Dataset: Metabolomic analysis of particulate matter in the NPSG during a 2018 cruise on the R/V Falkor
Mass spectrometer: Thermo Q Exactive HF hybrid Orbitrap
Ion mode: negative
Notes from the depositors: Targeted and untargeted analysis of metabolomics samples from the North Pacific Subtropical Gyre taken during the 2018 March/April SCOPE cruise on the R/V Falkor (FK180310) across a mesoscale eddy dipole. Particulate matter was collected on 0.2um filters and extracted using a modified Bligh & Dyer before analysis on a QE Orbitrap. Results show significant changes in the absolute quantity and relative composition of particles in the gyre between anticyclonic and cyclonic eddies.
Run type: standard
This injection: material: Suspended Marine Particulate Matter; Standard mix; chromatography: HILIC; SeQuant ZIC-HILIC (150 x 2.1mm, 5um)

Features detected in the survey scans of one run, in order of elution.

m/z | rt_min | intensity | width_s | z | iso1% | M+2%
136.040 | 4.11 | 8.0e5 | 16 | - | - | -
158.008 | 4.13 | 1.2e5 | 9 | - | - | -
141.001 | 4.13 | 1.2e5 | 22 | - | - | -
120.056 | 4.14 | 6.2e5 | 14 | - | - | -
105.045 | 4.14 | 5.3e5 | 5 | - | - | -
131.035 | 4.14 | 5.1e5 | 7 | - | - | -
130.040 | 4.14 | 4.7e5 | 6 | - | - | -
118.040 | 4.14 | 4.5e5 | 9 | - | - | -
121.051 | 4.14 | 4.4e5 | 14 | - | - | -
144.056 | 4.14 | 2.6e5 | 7 | - | - | -
146.072 | 4.14 | 2.0e5 | 14 | - | - | -
271.119 | 4.14 | 1.8e5 | 181 | - | - | -
213.089 | 4.14 | 1.6e5 | 8 | - | - | -
160.051 | 4.14 | 1.5e5 | 5 | - | - | -
217.119 | 4.14 | 1.3e5 | 7 | - | - | -
238.949 | 4.16 | 1.6e5 | 21 | - | - | -
227.302 | 4.17 | 2.0e5 | 8 | - | - | -
227.202 | 4.17 | 1.7e5 | 110 | - | - | -
172.062 | 4.17 | 1.6e5 | 8 | - | - | -
331.177 | 4.19 | 1.4e5 | 7 | - | - | -
96.976 | 4.20 | 1.6e5 | 16 | - | - | -
373.187 | 4.20 | 1.2e5 | 6 | - | - | -
148.051 | 4.22 | 5.1e5 | 15 | - | - | -
68.013 | 4.22 | 4.9e5 | 20 | - | - | -
163.062 | 4.22 | 3.6e5 | 26 | - | - | -
186.078 | 4.22 | 3.0e5 | 6 | - | - | -
61.027 | 4.22 | 2.8e5 | 18 | - | - | -
122.035 | 4.22 | 2.3e5 | 7 | - | - | -
93.000 | 4.22 | 1.6e5 | 14 | - | - | -
60.974 | 4.26 | 1.6e5 | 12 | - | - | -
246.930 | 4.26 | 1.4e5 | 25 | - | - | -
111.044 | 4.26 | 1.2e5 | 9 | - | - | -
60.967 | 4.28 | 5.1e5 | 5 | - | - | -
100.039 | 4.28 | 1.6e5 | 14 | - | - | -
152.038 | 4.31 | 1.9e5 | 17 | - | - | -
61.009 | 4.31 | 1.7e5 | 20 | - | - | -
303.145 | 4.32 | 1.2e5 | 9 | - | - | -
120.056 | 4.34 | 7.4e5 | 8 | - | - | -
171.067 | 4.34 | 6.8e5 | 4 | - | - | -
131.035 | 4.34 | 6.6e5 | 8 | - | - | -
130.040 | 4.34 | 6.3e5 | 16 | - | - | -
121.051 | 4.34 | 5.6e5 | 5 | - | - | -
118.040 | 4.34 | 5.2e5 | 5 | - | - | -
205.072 | 4.34 | 1.9e5 | 12 | - | - | -
331.177 | 4.39 | 1.5e5 | 8 | - | - | -
109.995 | 4.39 | 1.2e5 | 16 | - | - | -
79.956 | 4.40 | 6.5e5 | 19 | - | - | -
213.073 | 4.40 | 1.5e5 | 10 | - | - | -
107.933 | 4.40 | 1.2e5 | 13 | - | - | -
60.979 | 4.42 | 1.5e5 | 14 | - | - | -
61.005 | 4.42 | 1.5e5 | 14 | - | - | -
300.980 | 4.43 | 3.9e5 | 14 | - | - | -
562.875 | 4.43 | 1.7e5 | 42 | - | - | -
261.135 | 4.43 | 1.3e5 | 31 | - | - | -
61.017 | 4.46 | 6.0e5 | 9 | - | - | -
61.001 | 4.48 | 6.7e5 | 4 | - | - | -
61.009 | 4.48 | 1.7e5 | 19 | - | - | -
83.049 | 4.48 | 1.1e5 | 7 | - | - | -
144.056 | 4.49 | 2.6e5 | 7 | - | - | -
95.024 | 4.49 | 2.0e5 | 7 | - | - | -
114.019 | 4.49 | 1.8e5 | 7 | - | - | -
96.056 | 4.49 | 1.7e5 | 23 | - | - | -
108.056 | 4.49 | 1.4e5 | 6 | - | - | -
97.040 | 4.49 | 1.3e5 | 7 | - | - | -
100.039 | 4.49 | 1.2e5 | 7 | - | - | -
92.024 | 4.51 | 5.9e5 | 5 | - | - | -
65.013 | 4.51 | 5.5e5 | 8 | - | - | -
68.013 | 4.51 | 4.7e5 | 10 | - | - | -
81.045 | 4.51 | 4.6e5 | 10 | - | - | -
82.040 | 4.51 | 4.0e5 | 6 | - | - | -
134.035 | 4.51 | 3.8e5 | 6 | - | - | -
110.035 | 4.51 | 2.4e5 | 9 | - | - | -
131.070 | 4.51 | 1.8e5 | 38 | - | - | -
99.019 | 4.51 | 1.7e5 | 19 | - | - | -
198.078 | 4.51 | 1.5e5 | 7 | - | - | -
96.008 | 4.51 | 1.4e5 | 4 | - | - | -
305.125 | 4.51 | 1.4e5 | 18 | - | - | -
116.928 | 4.53 | 7.7e5 | 32 | - | - | -
428.837 | 4.54 | 1.4e5 | 9 | - | - | -
245.140 | 4.54 | 1.2e5 | 9 | - | - | -
158.007 | 4.54 | 1.1e5 | 17 | - | - | -
375.203 | 4.56 | 1.6e5 | 134 | - | - | -
199.097 | 4.56 | 1.3e5 | 30 | - | - | -
96.976 | 4.56 | 1.2e5 | 18 | - | - | -
61.996 | 4.57 | 8.2e5 | 546 | - | - | -
60.870 | 4.57 | 5.9e5 | 17 | - | - | -
60.967 | 4.57 | 4.5e5 | 10 | - | - | -
319.140 | 4.57 | 1.2e5 | 4 | - | - | -
157.015 | 4.60 | 1.7e5 | 40 | - | - | -
61.027 | 4.62 | 3.1e5 | 19 | - | - | -
185.118 | 4.62 | 1.1e5 | 9 | - | - | -
60.957 | 4.63 | 3.0e5 | 27 | - | - | -
60.974 | 4.63 | 2.1e5 | 12 | - | - | -
60.980 | 4.63 | 1.7e5 | 29 | - | - | -
299.150 | 4.63 | 1.2e5 | 12 | - | - | -
182.996 | 4.66 | 1.7e5 | 19 | - | - | -
353.067 | 4.70 | 6.0e5 | 20 | 1 | 16 | -
165.019 | 4.70 | 1.6e5 | 50 | - | - | -
60.983 | 4.71 | 9.8e5 | 15 | - | - | -
92.024 | 4.71 | 7.3e5 | 4 | - | - | -
65.997 | 4.71 | 5.6e5 | 4 | - | - | -
123.055 | 4.71 | 4.7e5 | 6 | - | - | -
306.058 | 4.71 | 4.7e5 | 25 | - | - | -
150.066 | 4.71 | 4.6e5 | 4 | - | - | -
136.051 | 4.71 | 4.0e5 | 6 | - | - | -
147.067 | 4.71 | 2.4e5 | 11 | - | - | -
61.010 | 4.71 | 1.9e5 | 40 | - | - | -
121.040 | 4.71 | 1.5e5 | 46 | - | - | -
100.039 | 4.71 | 1.3e5 | 17 | - | - | -
91.029 | 4.73 | 9.8e5 | 7 | - | - | -
124.051 | 4.73 | 7.7e5 | 17 | - | - | -
82.029 | 4.73 | 7.3e5 | 4 | - | - | -
82.040 | 4.73 | 6.9e5 | 4 | - | - | -
65.013 | 4.73 | 6.4e5 | 4 | - | - | -
68.013 | 4.73 | 5.2e5 | 4 | - | - | -
111.055 | 4.73 | 4.2e5 | 9 | - | - | -
138.066 | 4.73 | 3.8e5 | 6 | - | - | -
110.035 | 4.73 | 3.7e5 | 4 | - | - | -
372.105 | 4.73 | 3.4e5 | 14 | - | - | -
114.019 | 4.73 | 2.5e5 | 38 | - | - | -
128.034 | 4.73 | 2.4e5 | 28 | - | - | -
214.080 | 4.73 | 2.0e5 | 16 | - | - | -
98.024 | 4.73 | 2.0e5 | 37 | - | - | -
108.056 | 4.73 | 1.9e5 | 24 | - | - | -
149.046 | 4.73 | 1.8e5 | 18 | - | - | -
97.040 | 4.73 | 1.5e5 | 13 | - | - | -
161.046 | 4.73 | 1.4e5 | 9 | - | - | -
135.030 | 4.73 | 1.2e5 | 7 | - | - | -
265.045 | 4.74 | 2.9e5 | 12 | - | - | -
61.036 | 4.74 | 2.4e5 | 61 | - | - | -
205.072 | 4.74 | 1.5e5 | 29 | - | - | -
178.080 | 4.74 | 1.4e5 | 5 | - | - | -
76.969 | 4.76 | 4.5e5 | 341 | - | - | -
279.039 | 4.76 | 1.5e5 | 21 | - | - | -
202.073 | 4.76 | 1.2e5 | 11 | - | - | -
283.043 | 4.77 | 2.9e5 | 21 | - | - | -
146.024 | 4.77 | 1.7e5 | 30 | - | - | -
210.059 | 4.79 | 2.4e5 | 18 | - | - | -
172.062 | 4.79 | 1.5e5 | 23 | - | - | -
60.974 | 4.79 | 1.5e5 | 10 | - | - | -
119.060 | 4.79 | 1.2e5 | 9 | - | - | -
136.076 | 4.79 | 1.2e5 | 43 | - | - | -
60.967 | 4.80 | 5.6e5 | 5 | - | - | -
157.051 | 4.80 | 4.1e5 | 4 | - | - | -
61.009 | 4.80 | 2.1e5 | 16 | - | - | -
146.071 | 4.80 | 2.0e5 | 22 | - | - | -
144.056 | 4.80 | 1.8e5 | 15 | - | - | -
146.035 | 4.80 | 1.4e5 | 8 | - | - | -
303.145 | 4.80 | 1.3e5 | 24 | - | - | -
227.300 | 4.82 | 2.0e5 | 24 | - | - | -
257.104 | 4.82 | 1.5e5 | 18 | - | - | -
160.051 | 4.82 | 1.2e5 | 7 | - | - | -
391.198 | 4.83 | 1.8e5 | 19 | - | - | -
263.114 | 4.83 | 1.6e5 | 49 | - | - | -
61.005 | 4.83 | 1.3e5 | 5 | - | - | -
60.763 | 4.83 | 1.2e5 | 8 | - | - | -
315.146 | 4.85 | 1.7e5 | 12 | - | - | -
172.007 | 4.86 | 5.0e5 | 16 | - | - | -
93.008 | 4.88 | 1.8e5 | 27 | - | - | -
165.078 | 4.88 | 1.5e5 | 6 | - | - | -
239.140 | 4.88 | 1.5e5 | 10 | - | - | -
168.022 | 4.88 | 1.4e5 | 12 | - | - | -
187.999 | 4.91 | 1.6e5 | 22 | - | - | -
227.129 | 4.91 | 1.6e5 | 51 | - | - | -
229.108 | 4.91 | 1.5e5 | 18 | - | - | -
305.125 | 4.91 | 1.3e5 | 13 | - | - | -
180.093 | 4.92 | 1.7e5 | 24 | - | - | -
205.998 | 4.92 | 1.4e5 | 11 | - | - | -
60.870 | 4.94 | 4.2e5 | 6 | - | - | -
347.172 | 4.95 | 2.1e5 | 90 | - | - | -
187.061 | 4.97 | 3.2e5 | 22 | - | - | -
95.979 | 4.97 | 2.3e5 | 47 | - | - | -
273.098 | 4.97 | 2.1e5 | 53 | - | - | -
155.071 | 4.97 | 1.7e5 | 87 | - | - | -
172.976 | 4.97 | 1.2e5 | 6 | - | - | -
89.023 | 4.97 | 1.1e5 | 58 | - | - | -
167.017 | 4.97 | 1.1e5 | 7 | - | - | -
61.027 | 4.98 | 2.9e5 | 18 | - | - | -
229.144 | 4.98 | 1.2e5 | 29 | - | - | -
60.983 | 5.00 | 9.4e5 | 8 | - | - | -
125.035 | 5.00 | 1.6e5 | 5 | - | - | -
83.049 | 5.00 | 1.1e5 | 8 | - | - | -
284.268 | 5.01 | 1.6e5 | 47 | - | - | -
437.087 | 5.01 | 1.3e5 | 15 | - | - | -
241.108 | 5.01 | 1.2e5 | 16 | - | - | -
166.054 | 5.03 | 6.4e5 | 242 | - | - | -
117.055 | 5.03 | 2.3e5 | 36 | - | - | -
60.967 | 5.04 | 5.1e5 | 7 | - | - | -
96.976 | 5.07 | 1.1e5 | 12 | - | - | -
215.837 | 5.09 | 6.4e5 | 35 | - | - | -
438.808 | 5.10 | 4.3e5 | 24 | - | - | -
446.641 | 5.10 | 4.3e5 | 7 | - | - | -
217.836 | 5.10 | 3.0e5 | 42 | - | - | -
61.027 | 5.10 | 3.0e5 | 15 | - | - | -
448.639 | 5.10 | 2.2e5 | 8 | - | - | -
444.644 | 5.12 | 6.7e5 | 10 | - | - | -
380.715 | 5.12 | 3.4e5 | 8 | - | - | -
143.070 | 5.12 | 3.0e5 | 40 | - | - | -
211.882 | 5.12 | 2.7e5 | 9 | - | - | -
276.799 | 5.12 | 2.5e5 | 8 | - | - | -
